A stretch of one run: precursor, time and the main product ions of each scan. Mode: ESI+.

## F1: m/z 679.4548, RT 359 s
intense [>50%] at m/z 679.4608.
moderate [10-50%] at m/z 121.0917, 132.0853, 136.0854, 138.0518, 140.0723, 209.1380, 243.1460, 298.1580, 316.1250, 372.2360, 420.9397, 429.0948, 433.3506, 457.1012, 584.8103.
faint [<10%] at m/z 84.0522, 120.0844, 171.1130, 262.1538, 280.1375, 310.1453, 310.1733, 353.9912, 558.9942, 612.9797, 615.8819, 677.4336.

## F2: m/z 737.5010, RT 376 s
intense [>50%] at m/z 737.5011.
moderate [10-50%] at m/z 86.1039, 117.0966, 172.1395, 199.1816, 232.1526, 234.1832, 237.1462, 262.0901, 278.9418, 301.2870, 324.1066, 359.1609, 371.2175, 389.2285, 413.3004, 422.0958, 437.1842, 447.1906, 451.8942, 472.2538, 479.6739, 537.1708, 564.3033, 587.3455, 637.3242, 692.7267, 709.4852.

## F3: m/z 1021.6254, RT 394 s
intense [>50%] at m/z 544.3369.
moderate [10-50%] at m/z 184.0759, 520.3377, 521.3381, 542.3195, 543.3231, 545.3423.
faint [<10%] at m/z 104.1137, 185.0804, 362.2752, 478.2993, 483.2485, 500.2766, 502.3280, 545.4151, 546.3489, 548.2768, 566.3172, 568.3416, 590.3217.

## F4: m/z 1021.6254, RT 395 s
intense [>50%] at m/z 520.3394.
moderate [10-50%] at m/z 521.3417, 542.3178.
faint [<10%] at m/z 104.1143, 184.0744, 522.3438, 543.3215, 544.3415, 545.3363.

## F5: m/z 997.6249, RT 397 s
intense [>50%] at m/z 520.3380.
moderate [10-50%] at m/z 104.1143, 521.3451, 522.3481, 542.3198.
faint [<10%] at m/z 86.1057, 134.1680, 184.0781, 187.1461, 391.2034, 441.2913, 451.3659, 482.3254, 483.2459, 503.3257, 519.4661, 523.8883, 530.3187, 543.3295, 544.3352, 566.3231, 568.3162, 590.3223, 971.2222.

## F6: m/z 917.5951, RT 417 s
intense [>50%] at m/z 480.3068.
moderate [10-50%] at m/z 339.2890, 340.2910, 438.2961, 439.2973, 462.2980, 481.3134, 522.3589, 544.3328.
faint [<10%] at m/z 104.1139, 198.0530, 216.0620, 227.1100, 255.9093, 259.0927, 330.9918, 340.1716, 419.2506, 459.2505, 463.2507, 463.2970, 480.3686, 482.3143, 520.3277, 523.3575, 545.3469, 560.3031, 900.6650.

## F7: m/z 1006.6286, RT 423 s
intense [>50%] at m/z 522.3539.
moderate [10-50%] at m/z 104.1114, 184.0750, 496.3293, 514.4619, 519.3253, 523.3542, 544.3333.
faint [<10%] at m/z 120.0746, 123.0484, 187.0370, 309.2779, 417.2408, 462.7798, 467.2464, 494.3285, 497.3428, 502.3202, 514.1688, 518.3150, 545.3412, 546.3479, 559.0038, 579.2571, 682.9760, 715.2933, 824.4488, 971.5578.

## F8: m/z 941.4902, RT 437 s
intense [>50%] at m/z 493.2304.
moderate [10-50%] at m/z 494.2353, 496.3405.
faint [<10%] at m/z 113.0033, 134.9912, 169.0293, 204.0928, 279.8555, 294.1223, 298.0867, 300.2975, 337.3148, 445.2632, 461.2123, 471.2501, 472.3142, 487.2107, 494.3305, 495.2355, 497.3419, 518.9590, 531.3218, 542.2737, 544.3402, 558.3426, 621.4508, 845.2188, 887.4119.

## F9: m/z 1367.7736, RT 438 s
intense [>50%] at m/z 471.2477.
moderate [10-50%] at m/z 472.2529, 473.2547.
faint [<10%] at m/z 105.1250, 122.0234, 204.0985, 277.1221, 285.2383, 366.1530, 367.1765, 424.8078, 469.9865, 471.3815, 472.3099, 473.3040, 474.2494, 492.3515, 493.2413, 536.3602, 615.1931, 899.5690, 919.4857, 920.4917, 922.5305, 1041.5181, 1046.5344, 1051.5886, 1346.9742.

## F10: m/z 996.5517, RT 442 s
intense [>50%] at m/z 546.3548, 548.2955.
moderate [10-50%] at m/z 184.0860, 381.8204, 427.2036, 471.2522, 472.2579, 537.4006, 544.3446, 546.4894, 548.1403, 549.2922, 550.3019, 582.8423, 634.2512, 635.1927, 885.3165.
faint [<10%] at m/z 104.1165, 127.0494, 326.6558, 337.1065, 470.7859, 479.2949, 487.2827, 547.9123, 552.6406, 565.2495, 591.7108.

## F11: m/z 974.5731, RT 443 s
intense [>50%] at m/z 524.3698, 526.3173.
moderate [10-50%] at m/z 88.0449, 106.0547, 138.1761, 155.0160, 184.0735, 260.0549, 322.2521, 341.3079, 342.3042, 409.6916, 421.2705, 422.2769, 423.2935, 449.2825, 455.2770, 464.1805, 475.3217, 508.3044, 510.3079, 524.5350, 525.3764, 526.3774, 527.3158, 528.3247, 570.2665, 964.7601.

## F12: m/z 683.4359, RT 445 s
intense [>50%] at m/z 683.4282.
moderate [10-50%] at m/z 343.0013, 405.2298, 421.2716, 535.3458.
faint [<10%] at m/z 86.1169, 117.0924, 140.0705, 143.9837, 152.0578, 199.1228, 335.2519, 343.9297, 353.2972, 377.7534, 382.2095, 395.3075, 403.3513, 422.2593, 425.2631, 433.2198, 481.8187, 495.2276, 552.4358, 624.2941, 632.5362, 680.5594, 681.4514.

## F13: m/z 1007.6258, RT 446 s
intense [>50%] at m/z 524.3691.
moderate [10-50%] at m/z 184.0788, 341.3043, 482.3226, 483.3267, 525.3730, 526.2875, 526.3795, 527.2933.
faint [<10%] at m/z 106.0583, 315.3310, 342.3082, 342.3900, 368.8733, 393.3846, 421.2666, 457.3658, 459.2850, 464.3100, 465.3482, 482.3898, 487.2841, 504.3069, 505.3044, 506.3540, 520.2761, 522.3491, 560.2792.

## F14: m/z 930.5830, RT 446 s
intense [>50%] at m/z 482.3215.
moderate [10-50%] at m/z 217.0647, 338.0489, 341.3057, 342.3065, 399.2214, 462.2677, 464.3129, 465.3095, 483.3321, 484.3346, 484.4396, 546.3456.
faint [<10%] at m/z 126.0276, 147.1250, 204.0842, 216.1062, 221.8922, 262.8919, 342.6769, 421.2697, 466.3067, 467.3203, 480.9893, 482.3827, 504.2966, 606.5459, 927.6088.

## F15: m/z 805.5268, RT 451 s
intense [>50%] at m/z 546.3517.
moderate [10-50%] at m/z 104.1143, 543.3376, 547.3530, 548.3519.
faint [<10%] at m/z 120.0855, 157.1060, 235.1266, 254.9592, 291.1972, 323.1832, 418.0695, 465.0361, 487.2692, 488.2921, 506.3707, 524.3672, 544.9838, 545.5222, 546.0842, 547.0322, 548.3853, 549.4618, 550.4081, 563.3171, 570.3166, 618.9840, 688.2798.

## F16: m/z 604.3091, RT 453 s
intense [>50%] at m/z 487.2758.
moderate [10-50%] at m/z 123.0750, 134.9402, 143.0214, 159.8512, 166.9603, 233.1528, 243.1153, 283.2572, 301.1425, 328.2310, 375.2685, 546.3572, 547.3536.
faint [<10%] at m/z 105.1187, 137.1101, 201.0089, 209.0894, 263.9143, 265.2529, 320.2349, 323.2585, 337.2011, 411.1808, 413.3725, 508.9494, 575.3221, 589.2130.

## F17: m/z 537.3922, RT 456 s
intense [>50%] at m/z 537.3925.
moderate [10-50%] at m/z 158.0044, 166.0676, 184.0773, 184.8714, 195.0565, 199.0326, 285.1304, 535.2458.
faint [<10%] at m/z 179.0504, 187.1513, 217.1591, 251.1207, 263.0689, 265.0110, 265.1687, 275.1793, 277.7209, 282.2778, 284.2818, 317.3033, 319.2218, 337.1864, 348.2183, 386.1905, 438.1978, 492.3331, 510.0755.

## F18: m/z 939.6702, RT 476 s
intense [>50%] at m/z 537.3915.
moderate [10-50%] at m/z 425.2643, 538.3958, 539.3925.
faint [<10%] at m/z 537.1939, 539.2116, 540.3906.

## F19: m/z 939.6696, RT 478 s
intense [>50%] at m/z 537.3946.
moderate [10-50%] at m/z 425.2600, 426.2688, 506.1640, 538.3938, 539.3959, 540.4647, 541.2073.
faint [<10%] at m/z 223.0602, 254.9532, 272.1378, 310.9830, 353.1997, 374.9491, 393.7392, 403.1469, 414.9868, 428.1653, 441.2409, 502.3208, 533.0776, 535.4025, 536.1478, 540.2244, 560.3918, 577.1116, 641.1279, 759.1204.

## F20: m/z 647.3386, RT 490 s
intense [>50%] at m/z 347.1960, 647.3384.
moderate [10-50%] at m/z 321.2411, 341.1717, 342.1830, 345.2296, 347.2521, 348.1964, 377.2673.
faint [<10%] at m/z 86.1057, 95.0931, 117.0944, 130.1283, 132.1062, 197.0915, 218.0303, 225.1404, 287.1550, 289.9204, 323.1089, 327.1483, 335.2519, 337.1067, 341.1039, 343.2264, 344.2316, 348.2856, 506.5627.

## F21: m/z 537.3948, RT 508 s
intense [>50%] at m/z 537.3946.
faint [<10%] at m/z 139.0583, 140.0750, 153.1085, 180.0762, 184.0806, 184.2020, 194.0337, 211.0574, 284.2822, 320.2033, 330.2476, 368.9879, 369.1974, 376.2978, 377.0926, 416.3245, 421.2956, 449.2189, 454.4796, 458.2888, 469.2389, 479.2950, 481.3383, 492.3911, 496.5594, 530.1997, 533.4407.

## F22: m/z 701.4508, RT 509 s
intense [>50%] at m/z 184.0757, 373.2107.
moderate [10-50%] at m/z 374.2152.
faint [<10%] at m/z 125.0232, 185.0851, 255.0549, 305.2400, 309.1840, 327.2417, 328.1917, 351.2484, 367.1944, 367.2372, 368.2665, 369.1138, 369.1940, 371.2580, 373.0733, 373.2593, 374.1568, 375.2188, 375.2918, 406.2984, 439.1808, 497.1929, 509.2190, 538.4290, 698.4828.

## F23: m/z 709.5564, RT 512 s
intense [>50%] at m/z 353.2659, 379.2817.
moderate [10-50%] at m/z 354.2697, 380.2825, 381.2850.
faint [<10%] at m/z 95.0969, 332.7302, 350.2754, 351.2513, 355.2895, 504.3547.

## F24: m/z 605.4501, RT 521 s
intense [>50%] at m/z 325.2119.
moderate [10-50%] at m/z 119.0925, 132.1040, 179.1439, 184.0769, 247.1429, 252.9800, 321.2394, 326.2100, 327.2349, 328.2387, 331.2021, 333.2565, 349.2658, 361.2699, 363.2790, 369.1943, 391.3216, 427.3437, 442.9970, 537.4106, 538.4156, 602.1385, 602.3677, 603.3243, 603.3922, 603.4069, 603.4408.

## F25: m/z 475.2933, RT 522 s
intense [>50%] at m/z 251.0458, 307.1066, 363.1683.
moderate [10-50%] at m/z 123.0619, 147.1231, 165.8477, 243.0104, 251.0975, 252.0535, 308.1130, 341.3010, 364.1740, 472.3430.
faint [<10%] at m/z 124.0983, 137.0614, 142.9456, 158.1171, 181.0832, 198.0834, 209.0782, 209.1176, 233.0803, 339.2196, 353.2222, 365.2137, 417.2946, 437.2212, 473.3047.

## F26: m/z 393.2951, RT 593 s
intense [>50%] at m/z 149.0275.
moderate [10-50%] at m/z 116.1177, 121.0340, 122.0452, 125.0788, 136.1228, 137.1009, 150.0304, 167.0374, 184.0738, 264.2673, 335.1203, 391.1702.
faint [<10%] at m/z 100.0202, 132.8519, 133.1040, 151.0347, 233.0406, 265.1689, 275.1136, 300.1802, 302.2398, 305.2851, 334.1603, 335.1785, 335.2513, 336.3331, 361.3148.

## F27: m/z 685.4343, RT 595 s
intense [>50%] at m/z 685.4313.
moderate [10-50%] at m/z 97.1077, 104.1165, 137.0613, 237.0756, 284.8152, 297.1331, 341.1918, 343.2253, 364.2757, 428.9803, 599.5018, 639.5234, 641.0626, 682.4056.
faint [<10%] at m/z 162.9092, 184.9851, 211.1526, 244.1611, 298.2169, 300.8053, 393.7393, 413.2191, 500.3403, 503.3239, 519.4160, 533.3899, 543.4312.

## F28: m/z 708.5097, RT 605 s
intense [>50%] at m/z 495.2641, 551.3260, 607.3867, 663.4535, 664.4497.
moderate [10-50%] at m/z 439.2000, 496.2682, 497.2736, 552.3273, 553.3359, 608.3930, 609.3917, 610.3970, 665.4643.
faint [<10%] at m/z 115.0817, 184.0697, 189.1582, 190.9009, 270.0203, 309.0860, 313.2692, 354.8338, 403.0830, 414.4807, 424.2790, 539.2546, 551.4244, 687.4766.

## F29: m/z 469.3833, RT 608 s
intense [>50%] at m/z 469.3851.
moderate [10-50%] at m/z 123.0509, 123.1237, 124.1115, 125.1345, 154.0520, 173.0744, 179.1199, 223.0961, 227.0953, 233.0045, 240.8584, 246.0690, 261.2509, 264.2863, 301.0007, 301.0732, 307.1463, 341.3067, 343.2146, 354.3551, 355.2162, 366.3809, 371.1678, 377.3128, 411.1452, 466.5320, 467.2475.

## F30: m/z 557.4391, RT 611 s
intense [>50%] at m/z 557.4390.
moderate [10-50%] at m/z 86.1039, 133.1110, 163.0844, 196.1048, 537.7743, 555.3757.
faint [<10%] at m/z 95.0931, 97.0706, 168.0770, 229.1036, 258.1053, 265.2759, 284.8107, 294.1359, 311.3058, 349.1987, 357.1617, 391.3151, 393.2782, 414.3273, 436.3070, 457.2595, 470.7040, 495.2049, 536.4705, 554.3477, 555.2747.

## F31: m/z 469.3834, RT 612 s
intense [>50%] at m/z 469.3857.
faint [<10%] at m/z 90.9866, 107.0901, 124.0892, 129.0963, 135.1296, 149.1415, 172.1157, 175.1487, 179.1116, 191.0821, 213.0138, 217.1855, 267.0592, 267.1404, 288.1390, 292.1445, 301.1731, 306.8137, 316.1890, 329.1761, 341.3164, 387.3633, 399.2289, 403.4102, 406.6666, 426.2997, 467.3227.

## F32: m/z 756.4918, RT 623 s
intense [>50%] at m/z 756.4904.
moderate [10-50%] at m/z 87.0536, 117.0966, 118.1033, 145.0925, 200.1250, 201.1306, 203.1329, 229.1459, 233.1928, 235.1578, 255.1580, 261.1727, 262.1740, 287.1856, 316.2023, 377.2474, 492.7932, 547.3455, 619.9904, 679.4708, 686.4267, 698.9409, 708.4484, 749.8560, 754.0169, 754.0695, 754.5119.

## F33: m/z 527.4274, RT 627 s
intense [>50%] at m/z 527.4283.
moderate [10-50%] at m/z 107.0926, 107.9727, 111.1223, 117.0923, 118.0924, 121.0658, 164.0759, 165.0934, 194.9070, 227.2062, 263.1274, 277.0990, 281.0339, 287.8528, 345.1765, 357.1433, 363.0137, 367.1232, 382.3918, 388.3857, 389.3853, 418.2331, 460.4106, 470.3808, 485.3109, 524.5712, 525.3904.

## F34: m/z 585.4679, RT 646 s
intense [>50%] at m/z 585.4694.
moderate [10-50%] at m/z 82.9519, 189.0190, 219.1707, 223.0991, 237.1187, 242.8461, 249.9727, 282.2821, 283.2796, 285.8160, 288.1496, 289.1493, 295.1835, 321.2678, 343.0452, 358.1520, 359.2701, 395.2676, 417.2702, 479.8132, 485.1051, 508.8560, 541.4429, 571.3248, 576.9643, 582.8858, 583.4642.

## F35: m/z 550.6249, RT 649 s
intense [>50%] at m/z 550.6224.
moderate [10-50%] at m/z 107.9746, 142.9447, 146.9201, 162.9752, 210.1919, 213.1155, 216.9573, 220.9988, 232.1040, 246.1188, 247.0677, 284.8186, 289.1829, 293.2440, 313.2972, 345.2686, 383.0060, 387.2502, 401.3013, 427.2118, 433.2191, 450.3654, 485.1967, 488.3676, 502.4190, 507.3725, 533.4680.

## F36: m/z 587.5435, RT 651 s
intense [>50%] at m/z 587.5463.
moderate [10-50%] at m/z 146.9126, 177.1244, 446.9918, 479.8336, 585.4655.
faint [<10%] at m/z 80.9598, 123.0483, 147.9141, 148.0882, 169.0547, 173.9903, 256.0743, 256.9817, 277.2107, 280.1973, 282.2885, 292.1917, 326.8455, 333.0087, 395.4167, 443.4727, 447.3112, 474.2416, 499.4282, 510.3488, 517.0257, 547.3203.

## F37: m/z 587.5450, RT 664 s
intense [>50%] at m/z 587.5474.
faint [<10%] at m/z 85.0721, 179.0769, 182.9950, 211.0916, 222.1761, 226.9450, 319.2607, 321.1709, 339.9660, 342.2238, 354.0624, 355.1292, 367.1741, 381.2528, 400.7552, 417.2205, 436.4059, 440.9440, 448.3716, 459.3183, 463.4086, 496.8198, 513.2317, 533.1734, 584.5894, 585.3202, 585.4880.

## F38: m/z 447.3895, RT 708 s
intense [>50%] at m/z 445.2393.
moderate [10-50%] at m/z 113.9727, 126.1031, 131.0843, 159.9666, 163.0011, 176.0730, 195.0951, 200.0740, 247.0546, 259.0538, 265.0486, 279.0438, 283.1095, 300.1898, 311.1577, 313.1771, 315.1784, 315.2031, 329.1566, 351.1208, 359.0580, 367.2286, 387.2492, 401.2644, 445.0521, 445.3121, 445.3727.

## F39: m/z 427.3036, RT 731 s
intense [>50%] at m/z 427.3012.
moderate [10-50%] at m/z 90.9813, 140.9070, 148.0914, 158.9659, 168.0388, 173.0277, 176.0766, 200.1398, 214.1388, 245.1132, 289.1736, 299.0388, 303.1468, 311.2977, 341.2259, 357.1378, 359.1767, 371.1548, 372.1802, 373.1664, 391.2044, 425.2923.
faint [<10%] at m/z 107.9705, 184.9856, 221.1206, 231.8594, 244.0438.

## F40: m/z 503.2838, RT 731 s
intense [>50%] at m/z 503.2819.
moderate [10-50%] at m/z 118.0019, 123.0534, 164.9201, 184.9856, 197.1170, 276.1111, 365.0170, 457.2750, 458.2671, 497.7263, 500.4130, 501.3419, 501.3778.
faint [<10%] at m/z 134.0233, 172.9780, 223.1025, 228.9568, 233.0808, 279.1881, 357.1490, 364.9866, 373.2356, 385.2277, 416.2444, 445.0125, 466.0075, 500.5286.

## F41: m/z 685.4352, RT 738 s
intense [>50%] at m/z 685.4366.
moderate [10-50%] at m/z 163.0569, 200.9534, 203.1544, 216.9756, 226.9521, 249.1415, 290.1480, 295.1843, 315.1943, 334.8995, 335.0996, 343.0055, 343.2264, 357.1416, 359.1090, 373.2280, 389.1235, 411.2067, 431.2326, 432.9391, 435.2916, 446.9474, 447.0740, 456.1351, 487.0785, 496.2685, 683.5690.

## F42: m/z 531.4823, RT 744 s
intense [>50%] at m/z 531.4837.
moderate [10-50%] at m/z 90.9847, 125.0831, 132.9952, 135.0095, 140.0772, 159.0455, 165.0906, 168.9205, 179.1063, 184.9876, 193.0048, 193.9947, 205.0136, 226.9512, 243.0595, 258.2806, 267.9825, 276.9628, 305.1702, 363.1646, 371.1747, 373.0882, 395.1682, 409.1919, 415.2863, 529.4752.
faint [<10%] at m/z 121.1027.

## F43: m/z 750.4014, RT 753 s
intense [>50%] at m/z 709.3815, 711.3809.
moderate [10-50%] at m/z 86.1039, 87.0515, 201.1276, 216.9234, 540.0080, 710.3810, 712.3925, 713.3760, 747.4964, 748.4956.
faint [<10%] at m/z 148.9899, 186.1279, 203.0208, 226.9905, 233.0680, 258.1661, 294.9480, 301.9395, 315.1406, 329.1469, 363.9423, 452.2704, 461.3025, 666.4549, 709.5489, 722.8268.

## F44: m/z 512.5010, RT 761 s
intense [>50%] at m/z 512.5062.
moderate [10-50%] at m/z 82.9536, 133.0858, 146.8262, 158.9705, 174.9202, 176.0656, 188.0037, 216.9251, 256.2638, 279.0612, 283.1822, 285.0703, 288.1664, 306.0428, 308.8975, 318.9488, 329.1034, 353.1996, 373.2269, 379.0366, 379.2379, 385.1760, 420.9162, 424.8158, 443.1640, 509.2056, 510.4174.

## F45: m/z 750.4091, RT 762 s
intense [>50%] at m/z 709.3786, 711.3776.
moderate [10-50%] at m/z 216.9238, 710.3906, 711.4816.
faint [<10%] at m/z 186.1201, 207.0057, 230.9976, 280.1388, 286.9974, 312.8411, 318.3038, 344.7733, 356.9274, 358.7097, 384.9156, 394.8101, 413.2931, 414.1584, 451.4008, 454.9639, 615.4261, 634.4982, 667.6935, 709.5264, 712.3771, 713.3792, 747.4846.

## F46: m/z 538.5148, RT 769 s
intense [>50%] at m/z 264.2688.
moderate [10-50%] at m/z 176.9733, 183.0079, 233.1186, 252.2689, 253.2759, 256.2651, 265.2712, 282.2797, 283.2741, 284.2885, 312.2942, 382.8058, 535.3589, 536.3204.
faint [<10%] at m/z 81.0813, 184.9870, 186.8028, 191.8130, 205.0100, 229.0725, 251.0663, 254.2797, 312.8318, 325.2045, 343.1870, 426.8854, 535.3221.

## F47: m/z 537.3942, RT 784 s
intense [>50%] at m/z 537.3931.
moderate [10-50%] at m/z 535.3314.
faint [<10%] at m/z 102.0984, 135.0098, 142.9100, 148.0089, 148.9875, 158.9632, 162.0531, 227.0925, 242.8432, 242.9362, 269.0711, 277.1521, 281.2941, 282.2806, 284.3000, 284.9566, 287.1220, 311.3062, 321.1861, 326.8395, 328.1561, 330.9636, 336.8041, 387.1100, 426.8116, 461.2900.

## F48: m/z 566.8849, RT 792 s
intense [>50%] at m/z 226.9535.
moderate [10-50%] at m/z 90.9826, 158.9675, 159.0028, 159.9743, 224.0170, 226.8492, 227.9595, 263.1945, 309.3163, 310.3056, 367.9798.
faint [<10%] at m/z 168.8894, 170.9623, 184.8929, 226.9181, 242.2822, 282.2791, 297.1088, 308.1009, 341.1509, 346.7989, 363.0053, 399.1611, 432.1185, 499.3486, 507.2374, 519.1617.

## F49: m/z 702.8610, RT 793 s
intense [>50%] at m/z 226.9533.
moderate [10-50%] at m/z 148.9870, 158.9700, 165.0827, 186.2385, 190.1040, 225.9249, 294.9352, 362.9260, 430.9455, 537.3934.
faint [<10%] at m/z 125.0074, 174.9565, 189.0809, 190.1228, 203.1335, 224.0227, 312.0420, 313.2546, 339.2845, 355.0354, 357.0721, 371.1524, 455.0676, 475.2681, 564.2986, 699.4639, 699.8793.

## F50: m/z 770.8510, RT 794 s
intense [>50%] at m/z 226.9527.
moderate [10-50%] at m/z 97.0708, 133.0906, 141.1454, 142.0844, 158.9695, 216.9256, 253.1384, 256.1318, 260.2819, 284.8930, 288.0117, 290.9372, 294.9383, 299.0902, 299.8022, 352.9057, 362.9255, 362.9726, 430.9114, 446.7995, 537.3939, 538.3978, 540.6649, 631.5571, 634.8889, 728.7991, 768.5059.

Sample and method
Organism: Mus musculus
Instrument: maXis
Extract: methanol-water (7:3)
Method: C18 reverse phase, ESI positive, maXis impact HD
Genotype: germ free
Material: duodenum tissue
Title: GF vs. SPF Mouse Duodenum
